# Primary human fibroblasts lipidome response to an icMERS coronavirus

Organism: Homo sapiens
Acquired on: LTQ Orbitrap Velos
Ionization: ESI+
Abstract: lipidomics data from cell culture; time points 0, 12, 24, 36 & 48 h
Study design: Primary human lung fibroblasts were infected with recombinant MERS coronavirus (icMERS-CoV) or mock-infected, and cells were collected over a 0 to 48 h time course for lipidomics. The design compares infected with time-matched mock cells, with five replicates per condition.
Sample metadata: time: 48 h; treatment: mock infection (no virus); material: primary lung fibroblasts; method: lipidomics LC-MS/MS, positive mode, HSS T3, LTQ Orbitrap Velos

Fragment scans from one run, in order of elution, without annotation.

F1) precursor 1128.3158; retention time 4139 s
147.0659|16
149.0452|99
167.0557|19
207.0331|16
209.0123|13
221.0848|100
225.0435|98
227.0224|4
239.0954|39
265.0207|8
266.9994|35
268.9791|9
281.0516|96
283.0309|13
285.0100|83
299.0623|85
324.9870|17
326.9659|15
341.0184|71
342.9982|6
344.9771|38
355.0706|49
359.0291|77
400.9850|32
415.0374|14
418.9956|13
460.9526|5

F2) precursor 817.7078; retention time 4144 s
183.9905|100
184.9947|25
185.9673|8
799.8032|25

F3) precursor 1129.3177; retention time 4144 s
147.0658|12
149.0453|81
167.0565|15
221.0850|100
222.0852|15
223.0820|12
225.0437|73
239.0954|45
267.0009|13
281.0519|69
285.0107|41
286.0116|15
299.0624|62
300.0619|18
301.0601|16
341.0189|56
342.0170|20
343.0144|16
344.9769|19
355.0705|74
356.0716|27
357.0693|25
359.0305|58
360.0303|18
361.0268|22
400.9846|16
415.0366|17
429.0887|12

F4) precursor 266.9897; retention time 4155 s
99.1074|5
113.1138|4
123.0318|13
137.0105|8
138.1200|4
141.1008|6
149.1829|7
153.1066|5
163.1789|6
169.1075|21
183.2324|7
203.1561|5
207.2219|15
208.1867|4
209.2043|7
210.0872|7
211.1228|27
220.2366|5
221.1246|12
223.0233|8
225.1078|9
239.2344|18
249.2924|100
250.1853|11

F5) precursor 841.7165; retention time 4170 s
183.9820|100
781.7835|8
782.8273|11
783.7596|7
823.8375|30

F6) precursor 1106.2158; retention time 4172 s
296.3321|6
552.6100|56
553.6127|100
554.6157|47
555.6175|4

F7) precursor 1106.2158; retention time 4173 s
552.9935|94
553.6978|100
554.5173|30

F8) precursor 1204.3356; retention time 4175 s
250.9411|5
265.0554|6
266.9265|15
280.9806|43
282.0506|25
283.0698|11
299.0552|11
324.9121|19
326.9955|11
341.0687|37
342.0472|10
343.0247|13
355.0389|68
356.0635|29
357.0317|27
358.9394|12
415.1342|14
416.1055|5
429.0563|100
430.1158|60
431.0731|47
503.1396|48
504.2073|27
505.1907|22
651.6616|5
652.8361|14
1186.2607|14
1187.3494|18

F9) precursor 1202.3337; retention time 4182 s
266.9746|13
280.9890|53
299.1369|11
325.0839|23
327.0984|6
341.0972|32
355.1507|54
415.0763|9
429.1321|100
503.1911|48
552.7288|7
553.7968|4
562.2316|5
577.3265|4
650.8528|94
678.9319|5
886.3394|5
947.0317|8
1050.5909|4
1115.8451|4
1143.0809|5
1179.1826|6
1184.3081|13
1185.4655|16

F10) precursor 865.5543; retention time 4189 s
340.0843|13
473.5396|76
491.5273|100
552.7911|5
681.8378|7
804.7751|5
805.7294|73
806.7241|45
807.7269|15
846.8817|4
847.9221|6
848.6047|9

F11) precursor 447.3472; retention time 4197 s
85.0739|23
99.0387|17
141.0701|83
148.9414|8
289.1147|100
307.1817|32

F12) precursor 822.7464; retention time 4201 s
184.0739|100
523.4656|5
548.4769|8
549.4826|13
550.4925|16
551.4956|21
577.5123|5
763.5657|5

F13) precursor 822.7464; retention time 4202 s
184.0606|10
521.6780|7
522.5800|15
523.5803|19
524.6706|13
525.5808|17
547.6611|6
548.5959|19
549.5991|54
550.6062|81
551.6095|100
552.7032|7
553.6951|7
576.6395|9
577.6970|17
578.6807|8
579.6863|12
763.6719|16
804.9078|5
805.8715|12

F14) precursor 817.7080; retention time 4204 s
183.9947|100
184.9845|23
185.9868|7
799.7875|23

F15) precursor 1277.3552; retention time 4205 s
267.1249|6
281.0913|43
282.0981|9
283.1158|6
299.1449|8
324.9976|21
326.1141|8
327.0725|15
341.1164|41
342.1162|13
343.0706|17
355.1130|100
356.1272|44
357.1091|25
359.1843|11
371.2817|6
415.1523|11
416.2594|8
429.1179|84
430.1783|45
431.1728|36
503.1441|39
504.2399|25
505.3160|24
579.2724|6
1245.6340|6
1260.2589|9
1261.4236|13

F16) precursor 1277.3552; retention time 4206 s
267.0900|6
281.0360|33
282.0320|22
284.9786|4
298.9920|8
324.9394|27
326.0404|9
327.0864|10
341.0777|38
342.1325|26
355.0814|100
356.0613|53
359.1008|13
415.1394|16
416.0814|10
429.0972|98
430.1189|51
503.1320|46
504.2411|36
552.9933|6
577.2203|7
578.1718|8
1242.2174|12
1244.4646|4
1259.6104|16
1260.3992|10

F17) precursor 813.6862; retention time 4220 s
184.0177|100
557.5445|8
571.6623|6
753.7317|5
754.7241|5
795.7916|30

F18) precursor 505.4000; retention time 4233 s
179.1147|50
191.1652|12
193.1344|35
197.1360|12
207.1887|12
227.2538|14
235.1582|13
267.2053|15
281.0848|42
282.1726|17
283.1164|14
291.2980|11
309.3027|13
342.8104|11
347.3313|18
351.2889|16
367.4178|16
386.3638|18
417.1315|14
429.2821|27
447.3167|100
469.6975|25
470.5645|14
486.9955|40
488.5095|67
489.4296|12
496.0939|42
497.2208|47

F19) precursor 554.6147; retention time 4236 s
296.3323|30
297.3356|40
298.3390|4
300.3270|3
301.3302|5
535.6028|22
536.6064|6
554.6159|100

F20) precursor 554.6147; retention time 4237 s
535.7418|100
536.7463|9

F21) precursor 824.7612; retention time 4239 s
95.0854|4
184.0739|100
239.2384|4
523.4714|9
524.4767|22
525.4800|20
549.4885|15
550.4927|51
551.4962|65
552.5081|25
553.5115|29
578.5233|17
579.5273|25

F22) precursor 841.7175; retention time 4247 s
183.9791|100
781.7966|5
782.6793|10
823.7788|35

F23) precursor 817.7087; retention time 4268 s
183.9799|100
184.9924|23
185.9843|8
799.8151|24

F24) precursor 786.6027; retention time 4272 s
183.9914|100
767.8670|13
768.9213|19

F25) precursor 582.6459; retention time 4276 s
563.8267|100

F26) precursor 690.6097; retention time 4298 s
184.0735|13
284.2951|7
312.3264|91
340.3580|100
368.3873|7

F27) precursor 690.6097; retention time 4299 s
284.3410|10
312.3300|97
340.3667|100
370.4141|31
371.4470|20
549.5738|6
655.8705|5
671.9041|6
672.8282|27
673.7644|31

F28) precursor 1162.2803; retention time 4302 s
268.3004|4
296.3318|8
297.3353|6
324.3634|8
325.3663|6
563.6331|7
580.6400|48
581.6436|100
582.6464|49

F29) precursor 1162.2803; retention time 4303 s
580.8347|52
581.8024|100
582.7658|54

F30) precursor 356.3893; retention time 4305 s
296.2899|4
297.1737|5
310.3646|5
338.3873|100
339.4131|40

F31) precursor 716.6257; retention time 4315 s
369.3863|43
370.4084|100
371.4069|65
575.6633|9
699.0772|14
699.7488|28

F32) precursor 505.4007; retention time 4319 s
150.9898|6
167.1381|7
179.0746|4
219.2490|8
236.1958|4
265.2851|6
282.0768|5
283.0524|5
364.4351|4
393.4135|5
403.4648|7
417.3240|8
418.9274|4
441.4440|5
445.4761|22
446.3112|8
447.2614|17
463.2867|5
469.4737|7
486.8639|20
487.5788|100
488.5464|26
489.3675|13
496.8217|24
497.4580|8

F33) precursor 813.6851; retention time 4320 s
183.9774|100
753.8292|6
794.9144|5
795.8356|41

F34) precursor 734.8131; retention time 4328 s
184.0102|24
536.7710|5
716.7773|17
717.8557|100

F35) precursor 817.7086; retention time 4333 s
184.0106|100
184.9767|21
186.0075|7
799.8647|22

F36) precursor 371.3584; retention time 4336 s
135.1172|1
136.1208|1
148.1203|1
150.1358|1
162.1367|1
176.1532|1
202.1681|1
208.2159|1
216.1831|1
244.2148|1
245.2202|1
258.2328|1
260.2448|1
261.2473|1
352.3932|1
353.4006|1
371.3589|100

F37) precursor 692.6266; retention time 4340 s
356.4390|11
369.3977|11
370.3717|27
371.4136|16
632.7283|4
646.8514|5
674.7605|24
675.7529|100

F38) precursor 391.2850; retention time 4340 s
71.0795|11
113.0552|27
148.9525|100
167.0026|22
261.1923|12
279.1286|91

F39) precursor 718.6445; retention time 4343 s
184.0738|45
340.3580|100
577.5208|6

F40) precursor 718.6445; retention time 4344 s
183.9767|7
340.3600|100
369.3561|29
370.3771|54
371.3654|34
577.6177|20
700.8117|6
701.6924|15

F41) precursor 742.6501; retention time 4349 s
98.0345|17
184.0739|100
237.7697|21
255.1543|17
270.2837|17
276.7661|18
403.6621|20
431.1236|17
431.3828|19
451.1424|24
466.2268|18
494.1485|18
507.2547|20
509.2555|20
568.4783|17
601.5208|23
610.6782|45
611.6816|83
682.1764|17
721.7234|20
727.0090|20

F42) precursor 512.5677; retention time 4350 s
339.3816|7
340.3853|5
356.3895|17
357.3925|89
358.3955|100

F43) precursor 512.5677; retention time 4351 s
357.4341|86
358.4336|100
495.4453|6

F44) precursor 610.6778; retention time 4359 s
297.1436|13
298.2446|11
353.7263|35
591.8219|25
592.4868|100

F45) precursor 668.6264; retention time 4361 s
283.2549|6
311.3528|4
369.3434|52
370.3427|100
371.3611|67
632.8073|5
650.7068|32
651.5386|16

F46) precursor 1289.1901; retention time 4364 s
353.2488|15
431.3082|17
487.2765|36
543.2023|72
679.9899|10
681.0125|16
681.9333|27
725.3566|50
907.7262|50
1076.3488|11
1090.0664|40
1101.1086|13
1102.3647|16
1138.1190|21
1180.2795|11
1192.1904|16
1201.2806|15
1209.1708|16
1226.4547|9
1228.2955|20
1229.2350|25
1231.4189|28
1244.2349|9
1253.4852|8
1260.2639|11
1271.2400|100
1272.1632|46
1276.8073|19

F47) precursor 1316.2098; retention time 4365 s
341.2656|15
608.9717|11
696.7101|13
706.8061|14
742.8872|17
744.8719|10
765.0213|11
915.1439|12
915.8545|20
978.1053|16
996.0542|10
1010.9479|14
1014.6580|14
1025.0341|15
1045.7207|10
1049.9950|9
1132.9509|27
1169.5031|10
1174.9888|31
1207.2119|16
1212.9404|25
1237.3876|9
1256.3934|24
1259.1716|9
1281.4642|34
1297.4541|12
1298.5746|100
1313.6423|11

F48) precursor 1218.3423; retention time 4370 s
608.6728|45
609.6752|100
610.6784|64
611.6821|9

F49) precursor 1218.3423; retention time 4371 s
608.9350|52
609.8500|100
610.7766|46

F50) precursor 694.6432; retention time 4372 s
327.2372|8
369.4077|39
370.4257|100
371.4194|65
676.8456|14
677.9098|40

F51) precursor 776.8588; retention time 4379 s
370.4019|5
392.2962|6
758.5960|13
759.8105|100
